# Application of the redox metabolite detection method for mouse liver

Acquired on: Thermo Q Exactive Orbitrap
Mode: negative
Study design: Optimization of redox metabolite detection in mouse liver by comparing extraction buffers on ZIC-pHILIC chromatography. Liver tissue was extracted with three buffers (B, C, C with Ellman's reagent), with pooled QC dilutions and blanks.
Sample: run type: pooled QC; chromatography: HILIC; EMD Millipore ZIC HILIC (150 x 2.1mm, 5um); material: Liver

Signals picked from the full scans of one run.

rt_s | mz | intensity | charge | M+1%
886 | 100.986 | 2.1e5 | - | -
886 | 306.985 | 1.2e5 | - | -
886 | 257.982 | 8.0e4 | - | -
886 | 173.104 | 4.8e4 | - | -
886 | 183.113 | 3.8e4 | - | -
888 | 90.971 | 2.4e5 | - | -
888 | 222.915 | 2.0e5 | - | -
889 | 204.913 | 5.7e4 | - | -
892 | 87.045 | 1.7e5 | - | -
895 | 89.024 | 5.0e5 | - | -
895 | 121.030 | 3.8e5 | - | -
896 | 325.184 | 2.4e5 | 1 | 17
896 | 311.169 | 1.7e5 | 1 | 20
896 | 339.200 | 1.3e5 | 1 | 25
896 | 265.148 | 8.2e4 | - | -
897 | 153.997 | 3.7e5 | - | -
897 | 306.985 | 2.2e5 | 1 | 11
897 | 364.991 | 1.4e5 | 1 | 20
897 | 162.960 | 1.3e5 | - | -
897 | 257.981 | 1.2e5 | - | -
897 | 503.055 | 8.4e4 | - | -
897 | 458.903 | 8.2e4 | 1 | 19
897 | 124.007 | 7.5e4 | - | -
897 | 195.051 | 7.3e4 | - | -
897 | 286.060 | 5.0e4 | - | -
897 | 304.061 | 3.7e4 | - | -
897 | 346.056 | 3.7e4 | - | -
897 | 171.006 | 3.7e4 | - | -
900 | 117.019 | 1.5e5 | - | -
900 | 96.977 | 5.2e4 | - | -
903 | 115.076 | 3.4e5 | - | -
904 | 135.971 | 3.9e5 | - | -
904 | 306.985 | 2.8e5 | 1 | 11
904 | 364.991 | 1.6e5 | - | -
904 | 145.014 | 1.3e5 | - | -
904 | 257.981 | 1.0e5 | 1 | 10
904 | 115.004 | 9.6e4 | - | -
904 | 458.903 | 8.3e4 | 1 | 12
904 | 124.007 | 8.0e4 | - | -
904 | 295.885 | 6.1e4 | - | -
904 | 503.055 | 5.9e4 | - | -
904 | 297.883 | 4.8e4 | - | -
904 | 152.989 | 4.4e4 | - | -
904 | 134.047 | 3.9e4 | - | -
904 | 527.043 | 3.8e4 | - | -
904 | 259.984 | 3.6e4 | - | -
906 | 121.030 | 3.8e5 | - | -
907 | 112.986 | 4.9e5 | - | -
907 | 129.092 | 1.5e5 | - | -
907 | 94.993 | 1.5e5 | - | -
909 | 115.076 | 3.7e5 | - | -
913 | 117.019 | 1.6e5 | - | -
916 | 115.076 | 3.7e5 | - | -
918 | 112.986 | 4.9e5 | - | -
918 | 134.047 | 3.8e4 | - | -
919 | 94.993 | 1.6e5 | - | -
921 | 101.061 | 1.7e5 | - | -
921 | 166.023 | 4.1e4 | - | -
921 | 122.033 | 3.9e4 | - | -
922 | 89.024 | 5.5e5 | - | -
922 | 91.022 | 5.4e5 | - | -
922 | 96.977 | 7.2e4 | - | -
922 | 254.015 | 5.3e4 | - | -
922 | 180.989 | 4.1e4 | - | -
925 | 121.030 | 4.0e5 | - | -
925 | 115.076 | 3.6e5 | - | -
927 | 140.966 | 4.6e4 | - | -
927 | 224.916 | 3.6e4 | - | -
930 | 100.986 | 2.0e5 | - | -
930 | 134.047 | 3.9e4 | - | -
930 | 145.123 | 3.7e4 | - | -
931 | 89.024 | 4.7e5 | 1 | 5
931 | 162.960 | 1.3e5 | - | -
931 | 295.885 | 3.9e4 | - | -
934 | 170.028 | 5.4e4 | - | -
934 | 334.896 | 4.0e4 | - | -
937 | 306.985 | 7.6e4 | - | -
940 | 91.022 | 5.4e5 | - | -
940 | 122.968 | 1.2e5 | - | -
943 | 306.985 | 1.2e5 | - | -
943 | 364.991 | 8.6e4 | 1 | 14
943 | 257.981 | 5.5e4 | - | -
943 | 458.903 | 4.1e4 | - | -
945 | 295.885 | 3.6e4 | - | -
945 | 256.890 | 4.2e4 | - | -
948 | 112.986 | 5.1e5 | - | -
948 | 156.943 | 2.4e5 | - | -
949 | 96.977 | 5.2e4 | - | -
951 | 159.066 | 3.7e4 | - | -
954 | 89.024 | 4.7e5 | - | -
954 | 91.022 | 4.6e5 | - | -
954 | 128.035 | 1.0e5 | - | -
954 | 396.961 | 8.7e4 | 1 | 18
957 | 115.076 | 3.5e5 | - | -
959 | 89.024 | 4.6e5 | - | -
959 | 121.029 | 3.7e5 | - | -
959 | 295.885 | 3.6e4 | - | -
960 | 135.030 | 2.7e5 | - | -
960 | 136.040 | 6.6e4 | - | -
962 | 90.971 | 2.6e5 | - | -
962 | 117.019 | 1.6e5 | - | -
963 | 115.076 | 3.4e5 | - | -
965 | 91.022 | 5.2e5 | - | -
969 | 90.971 | 2.4e5 | - | -
971 | 101.061 | 1.6e5 | - | -
972 | 134.047 | 4.8e4 | - | -
974 | 100.040 | 3.9e4 | - | -
978 | 121.029 | 3.6e5 | - | -
980 | 122.968 | 9.6e4 | - | -
981 | 112.986 | 4.6e5 | - | -
981 | 116.929 | 1.6e5 | - | -
981 | 96.977 | 6.0e4 | - | -
983 | 89.024 | 4.4e5 | - | -
986 | 94.993 | 2.3e5 | - | -
986 | 152.035 | 4.0e4 | - | -
987 | 112.986 | 5.1e5 | - | -
989 | 115.076 | 3.5e5 | - | -
990 | 96.977 | 5.4e4 | - | -
995 | 121.030 | 3.6e5 | - | -
998 | 112.986 | 5.0e5 | - | -
998 | 89.024 | 4.8e5 | - | -
999 | 115.076 | 3.4e5 | - | -
1004 | 96.977 | 5.9e4 | - | -
1004 | 254.015 | 3.6e4 | - | -
1005 | 91.022 | 5.4e5 | - | -
1005 | 112.986 | 5.1e5 | - | -
1005 | 135.030 | 2.1e5 | - | -
1007 | 115.076 | 3.1e5 | - | -
1007 | 176.028 | 3.7e4 | - | -
1008 | 135.971 | 2.9e5 | - | -
1008 | 128.035 | 9.5e4 | - | -
1008 | 306.985 | 9.0e4 | 1 | 11
1008 | 364.991 | 7.7e4 | 1 | 17
1008 | 96.977 | 4.8e4 | - | -
1008 | 185.118 | 4.0e4 | - | -
1013 | 135.045 | 5.4e4 | - | -
1014 | 350.976 | 4.1e4 | - | -
1016 | 121.029 | 3.7e5 | - | -
1016 | 110.025 | 1.5e5 | - | -
1016 | 328.925 | 1.5e5 | - | -
1019 | 194.952 | 6.7e4 | - | -
1019 | 96.977 | 5.5e4 | - | -
1020 | 91.022 | 5.0e5 | - | -
1020 | 115.076 | 3.5e5 | - | -
1026 | 120.972 | 8.2e4 | - | -
1026 | 145.014 | 4.8e4 | - | -
1028 | 101.061 | 1.6e5 | - | -
1028 | 117.019 | 1.4e5 | - | -
1028 | 124.040 | 4.7e4 | - | -
1029 | 134.047 | 4.7e4 | - | -
1031 | 154.960 | 9.3e4 | - | -
1031 | 99.009 | 7.6e4 | - | -
1034 | 91.022 | 5.1e5 | 1 | 3
1035 | 89.024 | 4.5e5 | - | -
1035 | 146.966 | 1.4e5 | - | -
1037 | 94.993 | 2.9e5 | - | -
1037 | 115.040 | 1.5e5 | - | -
1037 | 314.886 | 7.0e4 | - | -
1040 | 364.991 | 1.6e5 | - | -
1040 | 306.985 | 1.1e5 | - | -
1040 | 162.960 | 1.0e5 | - | -
1040 | 257.981 | 5.9e4 | - | -
1040 | 96.977 | 4.8e4 | - | -
1040 | 503.054 | 4.5e4 | - | -
1040 | 198.990 | 4.1e4 | - | -
1041 | 112.986 | 5.1e5 | - | -
1047 | 364.991 | 7.8e4 | 1 | 17
1049 | 339.200 | 1.9e5 | 1 | 26
1049 | 306.985 | 8.0e4 | 1 | 19
1049 | 325.184 | 4.0e5 | 1 | 17
1049 | 311.169 | 3.2e5 | 1 | 19
1049 | 265.148 | 2.4e5 | 1 | 11
1049 | 272.883 | 2.3e5 | - | -
1049 | 283.264 | 1.6e5 | 1 | 21
1049 | 240.871 | 1.0e5 | - | -
1049 | 297.153 | 9.1e4 | - | -
1049 | 237.871 | 6.4e4 | - | -
1049 | 238.870 | 6.3e4 | - | -
1049 | 234.872 | 6.2e4 | - | -
1049 | 273.883 | 5.9e4 | - | -
1051 | 121.030 | 3.7e5 | - | -
1052 | 91.022 | 5.2e5 | 1 | 3
1052 | 150.002 | 4.0e4 | - | -
1054 | 112.986 | 4.9e5 | - | -
1054 | 94.993 | 3.4e5 | - | -
1054 | 84.009 | 5.9e4 | - | -
1054 | 96.970 | 5.5e4 | - | -
1055 | 115.076 | 3.4e5 | - | -
1055 | 99.009 | 7.1e4 | - | -
1057 | 96.977 | 3.8e4 | - | -
1058 | 364.991 | 6.3e4 | - | -
1058 | 91.022 | 5.2e5 | - | -
1058 | 169.087 | 4.8e4 | - | -
1060 | 156.908 | 8.7e4 | - | -
1061 | 175.025 | 4.8e5 | - | -
1061 | 396.960 | 8.5e4 | - | -
1061 | 306.985 | 8.2e4 | - | -
1061 | 254.015 | 5.0e4 | - | -
1061 | 257.981 | 4.3e4 | - | -
1061 | 145.014 | 4.0e4 | - | -
